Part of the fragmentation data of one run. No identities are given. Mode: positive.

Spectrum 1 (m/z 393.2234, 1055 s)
128.108 100
129.110 12
230.140 11
309.179 10
164.107 8
212.126 7
112.038 6
263.184 5
194.114 5
273.180 5
231.173 5
160.097 5
198.114 5
191.036 4
273.102 4
293.186 4
103.053 4
135.083 4
214.108 4
361.169 4
111.105 4
114.092 4

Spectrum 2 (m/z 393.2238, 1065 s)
114.092 100
128.106 30
150.091 18
164.108 9
121.030 9
216.123 9
180.101 7
273.183 7
309.181 7
231.167 6
161.066 6
230.138 6
120.079 6
214.941 6
296.126 6
248.150 6
234.130 5
174.112 5
196.065 5
196.135 5
237.082 5
109.031 5

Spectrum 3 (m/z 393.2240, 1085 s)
114.092 100
216.123 22
309.182 13
227.178 10
273.178 10
150.091 10
198.113 9
115.094 8
174.112 6
132.102 6
199.115 6
217.131 6
120.080 6
97.026 5
144.101 5
175.116 5
180.103 5
182.116 5
121.065 4
142.091 4
130.090 4
310.181 4

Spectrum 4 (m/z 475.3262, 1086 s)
475.328 100
360.191 11
108.041 9
228.149 9
363.136 9
206.077 9
238.113 9
295.135 9
220.056 8
263.138 8
291.013 8
128.113 8
169.134 8
247.137 8
143.072 8
165.109 8
183.147 8
233.068 8
183.115 7
144.079 7
167.131 7
252.104 7

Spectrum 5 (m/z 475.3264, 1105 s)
475.330 100
169.140 10
223.039 10
240.047 10
284.133 10
338.022 10
167.118 9
221.072 9
273.139 9
285.148 9
199.124 9
413.241 9
130.088 8
212.063 8
345.217 8
137.074 8
162.060 8
168.120 8
251.099 8
268.079 8
270.147 8
297.161 8

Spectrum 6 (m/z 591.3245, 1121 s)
203.103 100
269.185 31
241.190 23
248.147 21
204.105 18
325.214 17
361.235 17
230.140 15
128.108 14
242.197 11
263.138 10
227.180 8
270.192 8
277.195 8
425.123 8
297.233 8
363.235 8
389.222 8
129.105 7
143.043 7
175.034 7
158.966 7

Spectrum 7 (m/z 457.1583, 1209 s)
457.160 100
383.118 17
339.131 8
204.078 7
158.123 6
268.176 6
111.099 5
211.025 5
238.911 5
340.138 5
175.087 5
365.104 5

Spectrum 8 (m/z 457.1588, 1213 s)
457.159 100
339.130 14
365.111 13
383.124 11
267.005 8
341.245 8
289.102 7
439.142 7
152.034 7
252.101 7
311.155 7
326.111 7
454.343 6
105.065 6
116.072 6
131.069 6
366.115 5

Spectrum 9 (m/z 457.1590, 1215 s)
457.157 100
234.068 11
349.169 8
439.141 8
383.123 7
144.041 6
293.184 6
151.138 6
184.133 6
210.112 6
365.107 6
186.091 5
248.909 5
347.066 5
350.114 5
376.206 5
230.075 5
289.136 5

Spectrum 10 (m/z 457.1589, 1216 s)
457.158 100
365.105 11
383.127 11
339.135 5
320.163 4
439.146 4
164.070 4
204.032 4
369.151 4
171.139 3
283.039 3
163.122 3
188.969 3
233.152 3
295.261 3
408.809 3
205.096 3
213.068 3

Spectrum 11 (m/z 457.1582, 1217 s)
457.157 100
365.108 18
383.124 13
339.126 10
124.081 6
224.139 5
230.154 5
270.022 4
297.130 4
151.067 4
222.959 4
279.109 4
130.042 4
136.920 4
240.928 4
255.141 4
282.060 4
324.097 4
247.083 3
439.151 3

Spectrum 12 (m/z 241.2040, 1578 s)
159.069 100
172.075 32
186.092 8
146.061 6
160.076 6
184.082 6
173.080 5
92.061 4
158.058 3
101.948 3
105.034 3
141.059 3
190.048 3

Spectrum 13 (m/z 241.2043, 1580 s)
159.069 100
172.076 31
130.065 10
173.083 9
145.055 8
120.044 7
160.075 5
105.031 4
174.092 4
188.107 3

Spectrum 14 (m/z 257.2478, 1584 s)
159.068 100
172.074 40
162.053 40
186.091 26
158.061 9
200.109 9
173.083 8
145.052 8
144.046 7
214.117 7
148.056 7
241.110 7
129.069 6
186.059 6
197.110 6
120.041 6
155.066 6
175.062 6
184.076 6
228.139 5
167.087 5
174.088 5

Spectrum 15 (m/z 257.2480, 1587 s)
159.068 100
186.091 30
172.076 22
162.055 19
158.059 12
144.045 8
200.107 8
214.124 6
173.086 5
242.153 5
130.067 5
175.063 5
116.052 3
159.099 3

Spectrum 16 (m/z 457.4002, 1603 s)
116.071 100
457.400 80
398.324 54
158.082 42
380.317 29
381.316 14
175.146 13
112.075 12
159.087 10
382.316 9
195.174 7
399.331 7
97.103 7
336.321 7
396.405 6
192.120 6
107.084 6
114.090 6
247.243 6
262.269 6
339.312 6
354.336 6

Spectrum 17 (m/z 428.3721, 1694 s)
309.280 100
310.284 46
158.970 10
133.101 10
308.248 10
137.136 9
162.949 9
111.114 9
149.135 9
269.085 8
108.056 8
151.148 8
311.275 8
428.370 5

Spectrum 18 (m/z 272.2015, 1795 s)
272.202 100
159.068 58
184.076 34
172.076 29
185.083 25
270.186 19
186.090 13
160.072 7
168.081 7
173.082 6
158.060 4
198.091 3
130.065 3

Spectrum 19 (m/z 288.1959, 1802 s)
159.069 100
288.197 88
172.076 36
162.057 33
186.093 23
158.062 15
160.073 14
144.045 12
214.124 12
173.078 8
228.135 7
116.051 7
149.120 5
173.101 5
163.061 5
270.187 5
200.109 5
256.171 5
164.063 4
175.061 4
188.082 4
130.065 4

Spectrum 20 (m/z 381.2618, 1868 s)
171.063 100
381.262 94
173.079 33
128.951 6
172.068 6
363.245 6
205.076 6
131.078 5
339.056 5
321.245 5
352.118 5
157.975 5
245.147 5
277.211 5

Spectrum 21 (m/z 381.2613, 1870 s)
171.063 100
381.260 87
173.079 32
172.065 8
319.224 5
149.130 4
174.083 4
363.245 4
127.035 4
287.117 4

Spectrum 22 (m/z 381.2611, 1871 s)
381.262 100
171.064 82
173.079 26
172.069 20
129.053 6
322.309 6
90.050 5
255.153 5
167.972 4
363.246 4
314.948 4
321.242 4
319.229 4
379.249 4

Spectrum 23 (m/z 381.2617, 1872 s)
381.263 100
171.064 80
173.082 19
117.068 10
129.051 9
172.057 9
181.030 9
103.051 8
235.155 8
237.147 7
321.231 7
319.233 6

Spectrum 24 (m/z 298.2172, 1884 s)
172.077 100
298.217 93
159.068 57
160.073 24
173.085 20
186.093 12
184.076 10
199.098 9
185.082 8
286.808 8
159.116 7
226.124 7
158.059 7
168.086 7
176.069 7
147.066 7
203.025 6
228.146 6
146.057 6
198.103 6
210.095 6
272.225 6

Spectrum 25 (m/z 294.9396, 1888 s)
172.076 100
159.068 99
173.084 22
184.076 18
212.107 16
214.124 13
185.081 11
199.099 9
175.113 8
186.093 8
130.065 7
158.068 6
160.084 6
198.092 6
117.960 6

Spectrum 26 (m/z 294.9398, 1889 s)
172.076 100
159.070 83
198.093 23
173.087 17
186.091 15
158.059 13
160.078 12
185.082 12
130.066 11
90.058 11
240.157 10
188.978 9
199.101 9
213.115 9
115.961 9
256.107 9
112.113 8
184.076 8
158.967 7
228.138 7
117.962 6
200.105 6

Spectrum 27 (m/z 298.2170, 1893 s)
298.217 100
159.068 83
172.076 56
173.081 29
186.090 13
185.081 10
196.076 10
130.064 8
158.060 8
160.073 7
199.098 7
200.107 7
198.090 7
296.203 7
197.085 6
212.105 6
174.088 6
184.076 6
146.064 6
214.122 6
242.149 6
145.054 5

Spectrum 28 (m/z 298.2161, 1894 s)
159.068 100
298.216 90
172.077 77
173.083 23
160.072 22
185.081 17
198.088 14
224.100 14
186.091 13
145.054 13
158.061 13
211.094 13
296.202 12
184.078 12
200.113 9
158.966 8
170.097 8
183.065 8
158.104 8
120.844 7
161.074 7
196.074 7

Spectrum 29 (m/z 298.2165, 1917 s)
298.217 100
159.068 70
172.076 50
160.072 26
173.082 22
186.089 9
158.060 8
212.112 7
174.082 6
162.049 6
145.049 5
185.084 5
132.074 5
153.074 5
184.072 5
199.094 5
211.096 5
226.122 5
296.206 5
146.057 5
200.108 5
224.103 5

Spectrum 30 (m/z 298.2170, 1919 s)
298.216 100
159.068 80
172.077 50
173.083 29
160.073 19
185.083 17
296.200 15
186.091 10
161.079 9
158.062 8
199.098 7
198.094 5
210.095 5
83.025 5
130.062 5
211.090 4
212.115 4
226.121 4
256.171 4
146.057 4
184.100 4
174.089 4

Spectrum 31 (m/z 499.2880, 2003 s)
353.229 100
499.284 82
329.156 56
183.099 50
211.129 26
354.232 23
357.189 21
169.048 16
330.158 15
187.058 13
184.100 12
158.964 5
294.942 5
331.159 5
358.189 5
175.123 4
105.071 4
103.049 3
129.048 3
497.088 3
170.054 3
201.108 3

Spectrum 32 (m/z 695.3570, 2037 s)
525.231 100
695.359 54
526.236 41
213.112 7
251.129 7
236.229 6
244.997 6
527.241 6
264.276 6
324.218 6
349.185 6
353.134 6
379.180 6
385.226 6
693.575 6
215.105 5
216.930 5
233.117 5
528.242 5
691.354 4

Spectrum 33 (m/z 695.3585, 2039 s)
525.231 100
695.360 54
526.232 35
527.238 16
379.171 7
251.054 6
215.108 5
367.262 5
385.226 5
131.979 4
525.308 4
556.992 4

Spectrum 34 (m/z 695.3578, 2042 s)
525.226 100
695.357 26
526.225 22
543.237 5
157.085 4
147.068 4
430.908 4
403.225 4
177.054 4
215.112 4
251.043 4
385.233 4

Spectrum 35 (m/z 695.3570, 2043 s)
525.227 100
695.355 38
526.233 16
527.235 7
251.047 6
188.961 4
692.353 4
177.020 3
200.956 3
293.166 3

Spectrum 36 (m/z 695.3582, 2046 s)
525.230 100
695.366 45
526.236 34
385.237 7
527.236 6
257.219 6
543.236 6
431.179 5
296.298 5
333.126 5
252.046 5
347.267 5
527.082 5
692.359 4
251.044 4

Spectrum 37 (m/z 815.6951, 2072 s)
184.073 100
185.077 20
270.981 11
466.360 8
185.116 7
201.961 6
333.963 6
338.960 6
404.906 6
472.894 5

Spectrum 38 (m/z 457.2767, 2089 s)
457.280 100
184.887 8
320.219 7
322.243 7
252.877 6
120.968 6
455.201 6
313.160 4

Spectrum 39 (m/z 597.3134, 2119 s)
597.314 100
435.176 13
296.122 8
352.921 8
225.042 8
130.090 7
421.187 7
128.951 6
281.115 6
395.285 6
595.368 6
343.224 6
226.959 5

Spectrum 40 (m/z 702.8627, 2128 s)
226.953 100
362.927 30
294.941 24
158.965 24
365.135 19
178.978 8
189.958 7
263.233 7
295.948 7
431.907 7
535.306 7
700.415 7
227.959 7
700.378 7
498.911 6
566.900 6
407.278 6

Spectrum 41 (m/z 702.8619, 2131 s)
226.952 100
362.927 24
294.940 21
158.965 19
430.904 9
292.915 8
349.013 7
252.884 7
266.280 7
313.193 7
659.288 7
409.086 6
176.973 6
365.133 6
408.270 6
227.960 6
700.388 5
699.398 5

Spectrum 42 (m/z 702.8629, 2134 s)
226.951 100
158.964 22
362.931 20
294.942 18
90.979 12
162.959 10
277.225 9
430.919 8
633.520 7
105.002 6
336.928 6
569.327 6
227.964 6
303.002 6
699.379 6
407.282 5
227.207 5

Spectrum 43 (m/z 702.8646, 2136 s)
226.951 100
294.940 28
158.964 22
362.927 14
227.204 11
227.952 8
291.174 7
90.859 7
139.070 6
238.115 6
363.940 6
430.914 5

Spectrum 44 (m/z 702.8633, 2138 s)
226.952 100
294.940 25
158.966 18
430.919 16
362.930 13
355.069 9
133.101 8
227.956 8
90.979 7
159.965 7
226.913 7
295.945 7
177.110 7
289.180 7
421.253 7
492.066 7
364.936 5

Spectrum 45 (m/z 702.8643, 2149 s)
226.952 100
158.963 20
362.924 19
294.941 15
227.952 10
372.121 9
430.916 9
498.921 8
178.175 6
357.865 5
133.085 5
227.205 5
364.979 5
406.283 5
495.184 5
700.399 4

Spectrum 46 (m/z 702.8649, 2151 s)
226.952 100
294.939 35
158.964 24
362.928 10
430.919 8
233.228 6
227.203 6
294.970 6
223.062 6
365.142 6
162.997 5
227.950 5
230.986 5
275.891 5
309.966 5
228.952 4
498.905 4

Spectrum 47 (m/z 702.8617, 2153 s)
226.951 100
362.929 33
158.970 29
294.938 29
430.913 12
110.110 10
233.083 10
367.190 7
383.885 7
453.183 7
227.961 7
363.162 7
228.954 7
265.963 7
270.983 7
298.079 7
605.461 5
432.912 5

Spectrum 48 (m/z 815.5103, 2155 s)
184.074 100
815.509 15
200.948 11
270.976 9
226.951 9
404.924 7
124.999 5
430.914 5
133.091 5
619.524 5
207.999 5
336.925 5
339.285 5
185.078 4
134.999 4

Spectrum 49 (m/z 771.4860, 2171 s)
226.952 100
362.927 74
158.964 34
430.915 34
771.487 27
294.938 26
498.896 16
184.070 11
205.030 10
292.115 10
131.076 9
195.003 9
228.951 9
313.115 9
767.467 9
228.268 8
295.938 8
363.931 8
134.088 8
295.113 8
291.230 7
431.921 7

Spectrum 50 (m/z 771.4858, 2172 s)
226.952 100
294.939 76
362.927 42
771.489 37
430.913 20
158.962 16
499.908 11
181.166 11
296.896 10
186.088 10
340.235 8
295.110 8
413.368 8
221.136 7
498.904 7
709.182 7
363.929 5

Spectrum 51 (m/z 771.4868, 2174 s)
226.952 100
362.926 40
158.963 23
771.482 23
430.912 19
294.938 12
226.760 7
184.076 7
359.206 7
506.939 6
227.012 6
228.960 6
339.188 6
634.907 5
498.897 4
566.914 4

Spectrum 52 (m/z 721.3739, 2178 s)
525.231 100
721.373 43
158.964 16
526.231 16
226.951 15
133.088 12
255.159 11
242.933 10
209.117 10
121.073 8
453.181 8
527.233 8
291.236 7
131.073 7
177.106 7
235.133 7
315.187 7
365.139 7
404.904 7
540.887 7
149.103 6
310.906 6

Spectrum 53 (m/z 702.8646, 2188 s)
226.952 100
362.927 39
294.938 27
407.273 18
430.914 16
699.383 16
158.967 15
363.931 14
700.386 11
227.957 9
127.117 8
320.867 8
223.059 8
226.993 7
228.964 7
133.089 7
315.103 7
598.580 6
431.918 5

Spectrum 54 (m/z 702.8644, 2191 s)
226.952 100
362.928 30
158.964 24
294.940 20
430.914 15
227.955 8
296.940 7
498.908 6
363.921 5
700.406 4
315.102 4
566.893 4

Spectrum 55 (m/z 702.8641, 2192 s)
226.952 100
294.938 38
362.924 29
158.964 25
430.918 9
121.064 8
159.966 7
177.118 7
362.968 6
224.171 6
227.948 6
292.129 6
197.116 6
399.355 6
700.411 5
228.957 5

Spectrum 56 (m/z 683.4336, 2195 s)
683.434 100
138.056 13
248.207 8
135.085 7
230.141 7
263.229 7
219.127 7
247.208 7
264.272 7
168.067 7
197.021 7
604.858 7
226.960 5

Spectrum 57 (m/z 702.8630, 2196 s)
226.952 100
294.937 24
158.964 19
362.925 14
227.957 13
363.927 10
430.914 9
149.093 6
215.066 5
159.969 5
570.275 5
387.226 4
548.986 4
660.868 4
295.947 4
498.922 3

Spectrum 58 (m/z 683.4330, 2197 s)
683.436 100
133.085 16
138.059 9
135.122 9
341.210 8
199.134 7
359.047 7
279.021 7
549.126 7
561.232 7
264.268 5

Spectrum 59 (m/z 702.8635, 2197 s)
226.952 100
294.939 30
158.963 23
362.930 14
227.955 11
699.407 10
291.219 6
641.894 6
176.970 6
223.059 6
229.737 5
371.093 5
184.073 5
312.956 5
592.835 5
228.963 5
407.286 5
540.466 5
430.910 4
498.903 4

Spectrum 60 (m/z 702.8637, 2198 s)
226.951 100
362.925 24
158.964 16
294.937 11
430.911 8
159.970 6
498.894 6
90.977 4
363.923 4
421.252 4
307.263 4
133.086 4
520.875 4
227.963 3

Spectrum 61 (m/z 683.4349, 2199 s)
683.435 100
264.268 12
366.144 9
313.182 8
292.231 8
336.268 8
157.104 7
176.103 7
128.951 7
226.957 7
265.275 7
276.990 7
356.067 5

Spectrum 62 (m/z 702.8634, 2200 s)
226.952 100
294.941 40
158.964 29
362.929 14
430.919 7
699.403 7
195.161 5
363.936 5
135.000 5
588.250 5
166.086 4
252.875 4
313.281 4
421.404 4
372.117 4
227.960 4
498.915 3

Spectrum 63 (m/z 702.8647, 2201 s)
226.952 100
362.931 24
294.939 21
158.965 20
430.920 19
228.954 7
699.400 7
349.173 6
133.105 5
371.110 5
227.954 4
403.184 4
363.933 4
566.897 4

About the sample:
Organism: Pseudomonas aeruginosa
Acquired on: maXis
Preparation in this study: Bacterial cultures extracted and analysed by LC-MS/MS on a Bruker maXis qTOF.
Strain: PAO1 phzF2 transposon mutant
Genotype: phzF2 transposon insertion mutant
Data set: Paeruginosa PAO1 - PhzF2 metabolomics
